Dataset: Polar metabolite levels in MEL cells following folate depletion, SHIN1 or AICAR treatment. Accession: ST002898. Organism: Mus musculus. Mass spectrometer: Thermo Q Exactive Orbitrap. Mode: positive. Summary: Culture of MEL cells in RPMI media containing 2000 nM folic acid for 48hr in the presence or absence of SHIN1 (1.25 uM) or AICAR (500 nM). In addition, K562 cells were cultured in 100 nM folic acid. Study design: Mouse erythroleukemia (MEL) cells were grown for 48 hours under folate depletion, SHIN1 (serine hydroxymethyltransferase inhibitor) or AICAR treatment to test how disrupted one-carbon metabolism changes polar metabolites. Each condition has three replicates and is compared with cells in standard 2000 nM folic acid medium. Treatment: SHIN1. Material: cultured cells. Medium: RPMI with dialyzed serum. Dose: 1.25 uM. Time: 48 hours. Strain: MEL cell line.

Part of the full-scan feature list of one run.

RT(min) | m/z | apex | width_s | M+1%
7.86 | 148.043 | 4.6e5 | 14 | -
7.86 | 231.050 | 4.3e5 | 14 | -
7.86 | 204.098 | 2.7e5 | 16 | -
7.86 | 273.001 | 2.6e5 | 15 | -
7.86 | 369.213 | 2.5e5 | 15 | 7
7.86 | 243.061 | 2.1e5 | 11 | -
7.89 | 152.048 | 1.1e6 | 285 | -
7.89 | 332.061 | 1.1e6 | 23 | -
7.89 | 156.029 | 1.0e6 | 25 | -
7.89 | 354.044 | 4.6e5 | 23 | -
7.89 | 194.118 | 4.6e5 | 87 | -
7.89 | 192.098 | 3.8e5 | 16 | -
7.89 | 235.045 | 3.2e5 | 16 | -
7.89 | 185.104 | 2.3e5 | 11 | -
7.89 | 160.133 | 2.2e5 | 11 | -
7.93 | 90.032 | 7.0e5 | 14 | -
7.93 | 89.037 | 6.9e5 | 11 | -
7.93 | 111.017 | 6.9e5 | 16 | -
7.93 | 123.041 | 6.6e5 | 50 | -
7.93 | 124.087 | 2.9e5 | 37 | -
7.93 | 218.114 | 2.6e5 | 18 | -
7.93 | 89.057 | 2.5e5 | 9 | -
7.93 | 178.059 | 2.3e5 | 11 | -
7.93 | 199.181 | 2.2e5 | 55 | -
7.93 | 146.118 | 2.2e5 | 11 | -
7.97 | 146.165 | 1.9e6 | 18 | -
7.97 | 236.014 | 7.9e5 | 23 | -
7.97 | 186.160 | 6.1e5 | 23 | -
7.97 | 136.062 | 5.0e5 | 53 | -
7.97 | 89.038 | 4.9e5 | 11 | -
7.97 | 158.165 | 4.1e5 | 21 | -
7.97 | 295.088 | 3.1e5 | 15 | -
7.97 | 239.077 | 2.8e5 | 27 | -
7.97 | 129.139 | 2.7e5 | 16 | -
7.97 | 130.159 | 2.6e5 | 62 | -
7.97 | 169.134 | 2.4e5 | 66 | -
7.97 | 426.370 | 2.3e5 | 17 | 13
7.97 | 222.043 | 2.2e5 | 27 | -
7.97 | 256.097 | 2.2e5 | 13 | -
7.97 | 172.133 | 2.2e5 | 48 | -
8.01 | 202.071 | 8.8e5 | 18 | -
8.01 | 276.196 | 5.9e5 | 57 | -
8.01 | 261.083 | 5.4e5 | 9 | -
8.01 | 230.114 | 4.8e5 | 18 | -
8.01 | 138.055 | 3.4e5 | 39 | -
8.01 | 417.210 | 2.2e5 | 9 | 11
8.03 | 333.093 | 5.9e5 | 17 | 14
8.03 | 261.144 | 5.6e5 | 19 | -
8.03 | 255.098 | 2.3e5 | 10 | -
8.05 | 385.129 | 1.5e6 | 11 | 15
8.05 | 147.022 | 1.1e6 | 16 | -
8.05 | 205.082 | 1.1e6 | 21 | -
8.05 | 212.056 | 8.8e5 | 11 | -
8.05 | 244.079 | 6.7e5 | 27 | -
8.05 | 144.066 | 6.4e5 | 39 | -
8.05 | 317.098 | 6.2e5 | 11 | 15
8.05 | 289.103 | 2.7e5 | 15 | 5
8.05 | 310.113 | 2.6e5 | 14 | -
8.05 | 304.083 | 2.6e5 | 11 | -
8.05 | 288.119 | 2.2e5 | 15 | -
8.05 | 276.119 | 2.2e5 | 13 | -
8.08 | 195.038 | 9.8e5 | 11 | -
8.08 | 229.043 | 8.4e5 | 14 | -
8.08 | 200.017 | 8.0e5 | 16 | -
8.08 | 350.102 | 6.3e5 | 9 | -
8.08 | 163.072 | 4.6e5 | 21 | -
8.08 | 380.149 | 4.4e5 | 9 | 19
8.08 | 141.030 | 4.3e5 | 16 | -
8.08 | 279.159 | 4.2e5 | 54 | -
8.08 | 216.087 | 4.1e5 | 14 | -
8.08 | 236.077 | 3.3e5 | 14 | -
8.08 | 194.041 | 2.7e5 | 16 | -
8.08 | 250.051 | 2.5e5 | 31 | -
8.08 | 299.087 | 2.4e5 | 11 | -
8.08 | 145.061 | 2.2e5 | 43 | -
8.10 | 259.093 | 5.0e5 | 11 | -
8.12 | 287.087 | 1.4e6 | 10 | 13
8.12 | 315.082 | 1.1e6 | 11 | 9
8.12 | 117.066 | 9.6e5 | 25 | -
8.12 | 213.124 | 8.3e5 | 25 | -
8.12 | 240.108 | 6.9e5 | 11 | -
8.12 | 313.053 | 6.6e5 | 11 | -
8.12 | 189.051 | 5.0e5 | 18 | -
8.12 | 167.052 | 4.8e5 | 9 | -
8.12 | 246.022 | 4.7e5 | 14 | -
8.12 | 218.988 | 4.2e5 | 14 | -
8.12 | 365.082 | 4.0e5 | 9 | -
8.12 | 813.685 | 3.7e5 | 73 | -
8.12 | 245.038 | 3.5e5 | 11 | -
8.12 | 308.098 | 3.4e5 | 15 | -
8.12 | 258.109 | 3.1e5 | 19 | -
8.12 | 262.105 | 3.0e5 | 11 | -
8.12 | 261.120 | 2.9e5 | 15 | -
8.12 | 175.108 | 2.4e5 | 14 | -
8.16 | 158.093 | 5.5e5 | 23 | -
8.16 | 199.624 | 4.6e5 | 14 | -
8.16 | 215.055 | 4.6e5 | 14 | -
8.16 | 405.570 | 4.6e5 | 9 | 34
8.16 | 193.083 | 4.4e5 | 11 | -
8.16 | 197.006 | 2.5e5 | 11 | -
8.16 | 344.182 | 2.4e5 | 16 | -
8.16 | 344.116 | 2.2e5 | 8 | -
8.18 | 442.978 | 6.2e5 | 14 | 16
8.18 | 442.192 | 5.2e5 | 10 | 19
8.20 | 171.070 | 1.3e6 | 16 | -
8.20 | 173.067 | 1.2e6 | 16 | -
8.20 | 172.061 | 1.1e6 | 11 | -
8.20 | 279.046 | 9.2e5 | 13 | -
8.20 | 194.049 | 7.8e5 | 11 | -
8.20 | 74.024 | 7.1e5 | 16 | -
8.20 | 153.040 | 5.7e5 | 14 | -
8.20 | 188.035 | 5.6e5 | 11 | -
8.20 | 173.074 | 5.0e5 | 16 | -
8.20 | 276.066 | 3.4e5 | 9 | -
8.20 | 261.122 | 3.4e5 | 9 | -
8.20 | 188.019 | 2.9e5 | 30 | -
8.20 | 205.046 | 2.8e5 | 25 | -
8.20 | 148.043 | 2.5e5 | 11 | -
8.24 | 77.027 | 1.1e6 | 14 | -
8.24 | 244.129 | 1.1e6 | 16 | -
8.24 | 78.036 | 1.0e6 | 9 | -
8.24 | 174.071 | 1.0e6 | 14 | -
8.24 | 147.077 | 6.3e5 | 46 | -
8.24 | 75.026 | 5.1e5 | 14 | -
8.24 | 156.039 | 5.0e5 | 14 | -
8.24 | 377.141 | 3.9e5 | 11 | -
8.24 | 383.155 | 3.8e5 | 11 | -
8.24 | 173.060 | 3.2e5 | 11 | -
8.24 | 100.112 | 3.0e5 | 23 | -
8.24 | 258.045 | 2.4e5 | 9 | -
8.24 | 333.030 | 2.4e5 | 8 | -
8.24 | 166.110 | 2.2e5 | 9 | -
8.27 | 225.048 | 1.3e6 | 11 | -
8.27 | 172.076 | 9.8e5 | 11 | -
8.27 | 107.066 | 7.5e5 | 14 | -
8.27 | 166.061 | 5.9e5 | 11 | -
8.27 | 236.150 | 4.8e5 | 16 | -
8.27 | 172.078 | 3.5e5 | 16 | -
8.27 | 306.130 | 2.6e5 | 14 | -
8.29 | 301.067 | 4.6e5 | 14 | 16
8.31 | 121.040 | 4.6e5 | 11 | -
8.31 | 204.064 | 3.6e5 | 11 | -
8.31 | 256.045 | 2.4e5 | 14 | -
8.31 | 226.092 | 2.3e5 | 14 | -
8.35 | 155.045 | 1.9e6 | 30 | -
8.35 | 213.016 | 1.8e6 | 14 | -
8.35 | 243.098 | 9.0e5 | 14 | -
8.35 | 347.089 | 8.5e5 | 9 | 18
8.35 | 164.995 | 5.8e5 | 14 | -
8.35 | 216.050 | 5.6e5 | 11 | -
8.35 | 284.134 | 4.8e5 | 15 | -
8.35 | 139.050 | 4.4e5 | 14 | -
8.35 | 230.043 | 4.4e5 | 11 | -
8.35 | 292.066 | 4.2e5 | 16 | -
8.35 | 365.098 | 3.4e5 | 9 | -
8.37 | 352.088 | 5.0e5 | 27 | -
8.39 | 162.076 | 1.9e6 | 41 | -
8.39 | 204.087 | 1.8e6 | 23 | -
8.39 | 296.098 | 1.7e6 | 17 | -
8.39 | 232.082 | 1.5e6 | 25 | -
8.39 | 177.088 | 1.4e6 | 14 | -
8.39 | 247.129 | 1.3e6 | 16 | -
8.39 | 150.076 | 1.1e6 | 23 | -
8.39 | 321.093 | 4.3e5 | 16 | 35
8.39 | 263.087 | 4.3e5 | 23 | -
8.39 | 271.056 | 4.2e5 | 9 | -
8.39 | 174.076 | 4.1e5 | 27 | -
8.39 | 168.077 | 4.1e5 | 16 | -
8.39 | 384.150 | 3.7e5 | 11 | 9
8.39 | 235.030 | 3.0e5 | 14 | -
8.39 | 299.088 | 2.8e5 | 16 | -
8.39 | 300.071 | 2.7e5 | 17 | -
8.39 | 104.111 | 2.3e5 | 11 | -
8.39 | 134.045 | 2.2e5 | 27 | -
8.41 | 269.040 | 9.0e5 | 9 | -
8.41 | 458.131 | 5.4e5 | 9 | 13
8.43 | 137.045 | 1.1e6 | 11 | -
8.43 | 88.039 | 8.0e5 | 11 | -
8.43 | 243.061 | 8.0e5 | 18 | -
8.43 | 297.040 | 7.4e5 | 13 | -
8.43 | 189.037 | 5.9e5 | 9 | -
8.43 | 442.117 | 5.9e5 | 11 | 10
8.43 | 91.039 | 3.8e5 | 9 | -
8.43 | 315.038 | 2.9e5 | 12 | -
8.43 | 410.042 | 2.1e5 | 16 | -
8.44 | 455.047 | 3.3e5 | 10 | -
8.44 | 334.983 | 2.6e5 | 14 | -
8.46 | 105.110 | 2.0e6 | 20 | -
8.46 | 332.065 | 1.6e6 | 12 | 10
8.46 | 119.034 | 1.5e6 | 11 | -
8.46 | 281.068 | 1.4e6 | 16 | 12
8.46 | 297.027 | 9.1e5 | 12 | 11
8.46 | 214.071 | 9.0e5 | 16 | -
8.46 | 337.020 | 8.2e5 | 15 | 5
8.46 | 143.045 | 7.7e5 | 16 | -
8.46 | 311.029 | 7.3e5 | 15 | 5
8.46 | 431.089 | 7.2e5 | 10 | 25
8.46 | 447.068 | 7.1e5 | 12 | 8
8.46 | 450.091 | 5.9e5 | 8 | 17
8.46 | 263.057 | 4.8e5 | 14 | -
